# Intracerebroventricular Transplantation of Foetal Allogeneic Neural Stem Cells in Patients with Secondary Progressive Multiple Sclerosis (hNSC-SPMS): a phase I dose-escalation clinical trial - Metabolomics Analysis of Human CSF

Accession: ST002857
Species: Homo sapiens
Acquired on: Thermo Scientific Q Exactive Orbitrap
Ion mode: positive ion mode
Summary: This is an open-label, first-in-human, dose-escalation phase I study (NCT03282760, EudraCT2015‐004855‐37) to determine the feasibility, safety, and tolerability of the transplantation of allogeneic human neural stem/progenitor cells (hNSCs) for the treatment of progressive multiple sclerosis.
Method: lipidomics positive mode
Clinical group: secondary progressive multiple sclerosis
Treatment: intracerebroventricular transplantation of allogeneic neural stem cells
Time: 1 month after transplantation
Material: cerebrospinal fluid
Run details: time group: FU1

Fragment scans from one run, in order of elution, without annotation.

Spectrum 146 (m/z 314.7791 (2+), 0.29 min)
**large [above 50% of base peak]** 80.9485
**medium [15-50%]** 82.9456
**small [below 15%]** 135.0031 138.9066 140.9036 150.9770 174.9951 196.8649 198.8622

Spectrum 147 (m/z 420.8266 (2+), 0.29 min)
**large [above 50% of base peak]** 80.9485
**medium [15-50%]** 82.9455 104.9927 220.9095 222.9061
**small [below 15%]** 57.2707 57.9483 79.8981 104.5292 123.6079 128.9536 138.9064 140.9035 162.9507 164.9483 186.9952 196.8656 198.8625 244.9538 246.9514 301.9961 325.0149

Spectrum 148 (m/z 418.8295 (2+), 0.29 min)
**large [above 50% of base peak]** 80.9485
**medium [15-50%]** 104.9927 220.9093
**small [below 15%]** 52.0587 62.9825 91.2968 128.9533 135.0032 138.9063 154.7550 162.9510 186.9951 196.8655 244.9541 271.4906 422.6265

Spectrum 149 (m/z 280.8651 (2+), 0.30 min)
**large [above 50% of base peak]** 80.9485
**medium [15-50%]** 82.9455
**small [below 15%]** 104.9926 138.9067 140.9036 164.9207 212.9718 299.0612

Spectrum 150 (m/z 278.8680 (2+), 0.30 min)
**large [above 50% of base peak]** 80.9485
**small [below 15%]** 104.9927 138.9068 220.9106

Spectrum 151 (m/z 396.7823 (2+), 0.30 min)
**large [above 50% of base peak]** 80.9485
**medium [15-50%]** 82.9455
**small [below 15%]** 78.6314 78.7620 90.9957 94.5757 96.7581 104.9927 106.7783 112.5765 138.9066 140.9035 146.3502 165.1840 196.8652 198.8628 210.5263 220.9089 222.9059 245.8893 254.8263 310.5940

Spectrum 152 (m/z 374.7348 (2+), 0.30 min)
**large [above 50% of base peak]** 80.9485 82.9455
**medium [15-50%]** 128.9537 140.9034 198.8617
**small [below 15%]** 61.9975 69.9056 104.2899 137.0241 138.9063 143.3433 196.8654 200.8600 203.9730 256.8213 258.8179

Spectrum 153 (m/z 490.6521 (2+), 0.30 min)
**large [above 50% of base peak]** 80.9485 104.9927 186.9953
**medium [15-50%]** 128.9535 244.9539 268.9986
**small [below 15%]** 64.7711 82.9455 138.9064 140.9034 157.2577 162.9509 169.9907 196.8647 198.8622 254.8248 256.8196 312.5904 331.0292 453.5726 503.0617 515.1813

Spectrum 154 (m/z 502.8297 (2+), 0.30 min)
**large [above 50% of base peak]** 80.9485 104.9926
**medium [15-50%]** 82.9456 128.9534 186.9956 220.9092 222.9064 244.9536
**small [below 15%]** 55.8140 63.1063 125.2552 130.8009 162.9511 164.9477 170.7829 198.8609 246.9517 280.8642 460.6403

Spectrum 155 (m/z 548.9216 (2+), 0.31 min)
**large [above 50% of base peak]** 80.9485 104.9927 186.9952 244.9538
**medium [15-50%]** 128.9536 268.9985
**small [below 15%]** 82.9456 112.7707 117.9814 135.9251 156.4989 162.9510 169.0751 191.0405 196.8647 198.8621 220.9097 223.7541 254.8238 256.8200 268.9144 390.8813

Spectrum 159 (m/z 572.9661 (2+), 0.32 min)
**large [above 50% of base peak]** 104.9927 186.9953 244.9538
**medium [15-50%]** 80.9485 128.9535 268.9980
**small [below 15%]** 50.2016 54.4091 56.0094 56.3440 63.0847 90.5341 95.9690 162.9512 176.4159 178.3427 199.4104 203.2154 220.9100 256.8208 292.9604 334.6194

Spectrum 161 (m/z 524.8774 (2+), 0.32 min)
**large [above 50% of base peak]** 80.9486 104.9927 244.9539
**medium [15-50%]** 128.9534 162.9508 186.9953 220.9100
**small [below 15%]** 55.1523 57.2618 74.9305 83.6549 92.1557 93.3642 103.4653 131.1604 244.9777 262.7875 268.9978 270.0629 278.8670

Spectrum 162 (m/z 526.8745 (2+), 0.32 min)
**large [above 50% of base peak]** 80.9486 104.9927 128.9536 244.9539
**medium [15-50%]** 82.9457 186.9954 246.9498
**small [below 15%]** 51.6732 52.5641 59.2518 60.3798 62.7005 63.0565 144.2700 162.9509 220.9102 222.9065 246.9283 268.9969 309.2350 347.5811

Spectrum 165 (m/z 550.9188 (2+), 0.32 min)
**large [above 50% of base peak]** 80.9486 104.9927 128.9535 186.9952
**medium [15-50%]** 82.9456 244.9539 246.9511 268.9979
**small [below 15%]** 96.9219 148.6412 152.4067 162.9508 164.9483 198.8617 208.9782 222.9059 268.9129 278.0349 370.6875 371.3930 461.1110 554.2023

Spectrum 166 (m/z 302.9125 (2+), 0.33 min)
**large [above 50% of base peak]** 80.9485
**medium [15-50%]** 104.9927 128.9536
**small [below 15%]** 50.1801 53.3368 62.9825 66.1790 99.1281 103.3227 123.0832 130.7711 155.4982 162.9509 186.9957 191.0411 292.0079

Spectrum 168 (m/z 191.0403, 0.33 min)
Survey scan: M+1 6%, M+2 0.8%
**large [above 50% of base peak]** 191.0402
**medium [15-50%]** 173.0296
**small [below 15%]** 62.9826 167.0556

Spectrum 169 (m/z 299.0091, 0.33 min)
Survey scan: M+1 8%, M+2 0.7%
**large [above 50% of base peak]** 135.0029
**small [below 15%]** 62.9825 104.9927 128.9538

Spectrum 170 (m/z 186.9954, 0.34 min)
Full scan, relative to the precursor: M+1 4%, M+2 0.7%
**large [above 50% of base peak]** 104.9927

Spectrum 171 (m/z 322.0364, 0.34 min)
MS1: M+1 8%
**large [above 50% of base peak]** 158.0300
**small [below 15%]** 80.9489 87.0668 101.8766 104.9929 203.8350 240.0330 289.0277 299.0610

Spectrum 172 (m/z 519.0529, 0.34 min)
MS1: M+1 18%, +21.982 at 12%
**large [above 50% of base peak]** 191.0404
**medium [15-50%]** 191.0767 231.0328 295.0248
**small [below 15%]** 67.9742 80.9490 96.9222 98.9192 128.9536 178.8998 213.0226

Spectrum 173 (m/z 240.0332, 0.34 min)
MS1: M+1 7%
**large [above 50% of base peak]** 158.0300
**small [below 15%]** 51.9744 56.0480 80.9485 82.9454

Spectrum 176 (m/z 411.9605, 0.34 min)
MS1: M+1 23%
**large [above 50% of base peak]** 82.9455 104.9926
**medium [15-50%]** 105.9963 152.1054 186.9948 221.0184 282.0851 282.8037

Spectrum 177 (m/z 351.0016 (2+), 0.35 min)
**large [above 50% of base peak]** 104.9927
**medium [15-50%]** 128.9536 186.9953
**small [below 15%]** 268.9981

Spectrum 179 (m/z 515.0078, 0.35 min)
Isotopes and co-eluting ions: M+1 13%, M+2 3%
**large [above 50% of base peak]** 104.9927 186.9953
**medium [15-50%]** 128.9536 268.9982
**small [below 15%]** 292.9596

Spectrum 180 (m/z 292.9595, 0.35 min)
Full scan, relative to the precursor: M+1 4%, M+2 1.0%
**large [above 50% of base peak]** 128.9536
**small [below 15%]** 158.0306

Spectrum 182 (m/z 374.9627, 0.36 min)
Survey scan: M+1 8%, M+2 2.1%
**large [above 50% of base peak]** 128.9536
**small [below 15%]** 80.9485 158.0297

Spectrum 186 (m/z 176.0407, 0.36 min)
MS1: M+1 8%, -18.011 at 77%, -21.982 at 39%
**large [above 50% of base peak]** 134.0189 176.0410
**medium [15-50%]** 86.9936 135.0029
**small [below 15%]** 62.9826 158.0301

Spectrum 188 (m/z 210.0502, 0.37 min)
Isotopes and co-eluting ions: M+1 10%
**large [above 50% of base peak]** 210.0499
**small [below 15%]** 53.7637 60.4375 82.7285 94.7781 98.3353

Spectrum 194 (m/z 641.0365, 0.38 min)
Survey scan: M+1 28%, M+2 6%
**large [above 50% of base peak]** 62.9825 128.9534 186.9952 226.9884 268.9977
**medium [15-50%]** 104.9922 144.9845 163.9987 170.8196 182.9124 224.8729 247.0127 351.9110

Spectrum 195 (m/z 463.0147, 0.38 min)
**large [above 50% of base peak]** 135.0028
**medium [15-50%]** 91.0580 128.9535
**small [below 15%]** 62.9827 81.8674 131.1690 167.0555 299.0632

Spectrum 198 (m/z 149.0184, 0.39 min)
**large [above 50% of base peak]** 62.9826
**small [below 15%]** 61.0781 121.0286

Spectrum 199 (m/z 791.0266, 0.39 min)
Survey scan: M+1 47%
**large [above 50% of base peak]** 128.9536 352.9288 413.3371
**medium [15-50%]** 104.9930 134.0596 526.2075

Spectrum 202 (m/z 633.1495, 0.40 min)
**large [above 50% of base peak]** 128.9537
**medium [15-50%]** 82.9455 104.9927 186.9955 244.9544 246.9509 633.1407
**small [below 15%]** 86.0440 112.1374 122.8505 194.1077 296.2855

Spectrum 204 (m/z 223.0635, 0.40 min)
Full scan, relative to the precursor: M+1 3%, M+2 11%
**large [above 50% of base peak]** 80.9485 82.9455 223.0633
**medium [15-50%]** 104.9928
**small [below 15%]** 66.0373 71.9588 91.0577 191.0039 207.0327

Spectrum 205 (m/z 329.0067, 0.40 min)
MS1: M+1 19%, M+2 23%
**large [above 50% of base peak]** 104.9927
**medium [15-50%]** 128.9536
**small [below 15%]** 78.9563 82.9455 88.0747 138.9536 186.9949 247.0042

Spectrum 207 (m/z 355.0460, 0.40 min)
**large [above 50% of base peak]** 191.0403 191.0768
**medium [15-50%]** 91.0579 128.9537
**small [below 15%]** 66.9647 118.0350 213.0242 277.7585 285.0092 287.2858

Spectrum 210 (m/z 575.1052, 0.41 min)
**large [above 50% of base peak]** 104.9927 128.9535
**medium [15-50%]** 186.9953 247.0044 268.9979
**small [below 15%]** 82.9456 94.0394 101.0009 130.8315 145.1843 167.1227 243.1994 246.9523 329.0071 465.8973

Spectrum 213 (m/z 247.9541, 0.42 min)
**large [above 50% of base peak]** 104.9927 225.0431
**medium [15-50%]** 82.9456 105.9961
**small [below 15%]** 117.8516

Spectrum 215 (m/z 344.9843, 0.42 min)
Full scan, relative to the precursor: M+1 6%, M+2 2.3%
**large [above 50% of base peak]** 104.9927
**medium [15-50%]** 262.9812
**small [below 15%]** 62.9826 81.9891 128.9538 157.1150 198.9901 263.7941 273.3209 280.0692

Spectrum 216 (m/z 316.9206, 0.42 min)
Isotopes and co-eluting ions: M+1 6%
**large [above 50% of base peak]** 128.9536
**small [below 15%]** 58.0700 77.9712 217.8156 234.9174

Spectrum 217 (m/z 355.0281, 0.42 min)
**large [above 50% of base peak]** 91.0578 191.0402 191.0765
**medium [15-50%]** 73.0476 128.9533 285.0099
**small [below 15%]** 67.8947 138.0491 175.9175 243.0190 259.9834 314.3442

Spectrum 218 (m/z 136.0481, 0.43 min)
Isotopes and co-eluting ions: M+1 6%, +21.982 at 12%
**large [above 50% of base peak]** 136.0482
**medium [15-50%]** 97.1057

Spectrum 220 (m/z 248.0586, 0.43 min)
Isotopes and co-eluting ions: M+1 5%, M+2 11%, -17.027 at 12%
**large [above 50% of base peak]** 104.9930 225.0423
**medium [15-50%]** 82.9454 105.9964
**small [below 15%]** 73.9223 154.8696 157.0079

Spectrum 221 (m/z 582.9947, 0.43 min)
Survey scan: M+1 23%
**large [above 50% of base peak]** 128.9538
**medium [15-50%]** 51.3063 56.8614 65.0166 76.5844 108.7980 294.8543

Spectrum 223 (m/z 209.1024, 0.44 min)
**large [above 50% of base peak]** 167.0556
**medium [15-50%]** 135.0801
**small [below 15%]** 56.0652 62.0635 111.0132 128.9541 132.8811

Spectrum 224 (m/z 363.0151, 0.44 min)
**large [above 50% of base peak]** 59.2652 61.2959 65.4096 66.0191 83.1748 84.6606 104.9928 105.5771 120.7342 138.7535 212.9722

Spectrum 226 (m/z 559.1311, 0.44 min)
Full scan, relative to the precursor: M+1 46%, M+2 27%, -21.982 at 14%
**large [above 50% of base peak]** 226.9879 559.1313
**medium [15-50%]** 62.9825 104.9922 144.9845 186.9952

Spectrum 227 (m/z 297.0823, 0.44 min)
**large [above 50% of base peak]** 283.0292
**medium [15-50%]** 69.9948 91.0580 95.9182 226.0010

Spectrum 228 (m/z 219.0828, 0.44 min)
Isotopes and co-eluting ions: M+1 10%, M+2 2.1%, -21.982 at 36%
**large [above 50% of base peak]** 219.0827
**medium [15-50%]** 134.9963 159.0500 177.0610
**small [below 15%]** 53.9737 78.9561 109.8638 116.9859

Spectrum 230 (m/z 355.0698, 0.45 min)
**large [above 50% of base peak]** 91.0580 191.0400 191.0766
**medium [15-50%]** 73.0475 128.9539 274.9693 285.0086 291.9804 355.0707

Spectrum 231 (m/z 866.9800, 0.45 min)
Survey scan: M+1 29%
**large [above 50% of base peak]** 128.9536 292.9595
**medium [15-50%]** 65.4082 102.4750 203.7507 466.7574

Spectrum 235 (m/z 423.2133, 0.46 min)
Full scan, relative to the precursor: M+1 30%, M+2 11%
**large [above 50% of base peak]** 61.0568 78.9110 107.9218 140.1442 146.0833 163.1686 309.7587 354.9412

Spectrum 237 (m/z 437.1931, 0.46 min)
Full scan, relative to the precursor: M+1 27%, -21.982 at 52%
**large [above 50% of base peak]** 437.1932
**small [below 15%]** 303.1203

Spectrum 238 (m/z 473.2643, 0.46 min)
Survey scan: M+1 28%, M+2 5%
**large [above 50% of base peak]** 59.0613

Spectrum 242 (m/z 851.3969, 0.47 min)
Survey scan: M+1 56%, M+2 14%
**large [above 50% of base peak]** 437.1934
**small [below 15%]** 224.0726 276.7683 629.2278 766.2431 817.4326

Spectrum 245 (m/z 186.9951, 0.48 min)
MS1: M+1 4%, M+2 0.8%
**large [above 50% of base peak]** 104.9927

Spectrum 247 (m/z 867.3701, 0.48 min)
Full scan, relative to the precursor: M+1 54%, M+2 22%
**large [above 50% of base peak]** 453.1674
**small [below 15%]** 73.9723 128.9538 144.8287 177.9490 244.7895 491.7358 551.5251 643.5089

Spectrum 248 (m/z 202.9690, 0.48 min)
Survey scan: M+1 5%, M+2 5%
**large [above 50% of base peak]** 119.0192 137.0296
**medium [15-50%]** 62.9825 120.9664 161.0649
**small [below 15%]** 62.9798 111.9897 179.0757

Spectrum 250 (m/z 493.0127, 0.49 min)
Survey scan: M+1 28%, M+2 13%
**large [above 50% of base peak]** 104.9927 247.0032
**medium [15-50%]** 128.9539 186.9954
**small [below 15%]** 82.9455 138.9132 204.9942 264.0995 329.0084 382.4603 426.6676 445.3905 448.2493 460.3312 461.3359

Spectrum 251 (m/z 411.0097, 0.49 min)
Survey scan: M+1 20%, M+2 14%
**large [above 50% of base peak]** 104.9926
**medium [15-50%]** 247.0040
**small [below 15%]** 338.7078 376.8424

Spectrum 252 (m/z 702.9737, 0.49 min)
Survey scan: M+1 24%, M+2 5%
**large [above 50% of base peak]** 128.9536
**medium [15-50%]** 292.9599
**small [below 15%]** 50.0359 126.1693 228.1874 303.9865 375.0706

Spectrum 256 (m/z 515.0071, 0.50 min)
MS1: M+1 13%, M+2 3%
**large [above 50% of base peak]** 104.9927 186.9953
**medium [15-50%]** 268.9982
**small [below 15%]** 69.0194 101.0719 119.8837 125.1382 128.9536 204.2133 323.8472 376.8129 415.3505 444.2969

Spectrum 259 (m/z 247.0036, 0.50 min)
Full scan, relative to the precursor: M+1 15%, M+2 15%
**large [above 50% of base peak]** 104.9927
**medium [15-50%]** 82.9457
**small [below 15%]** 82.9499 154.8743
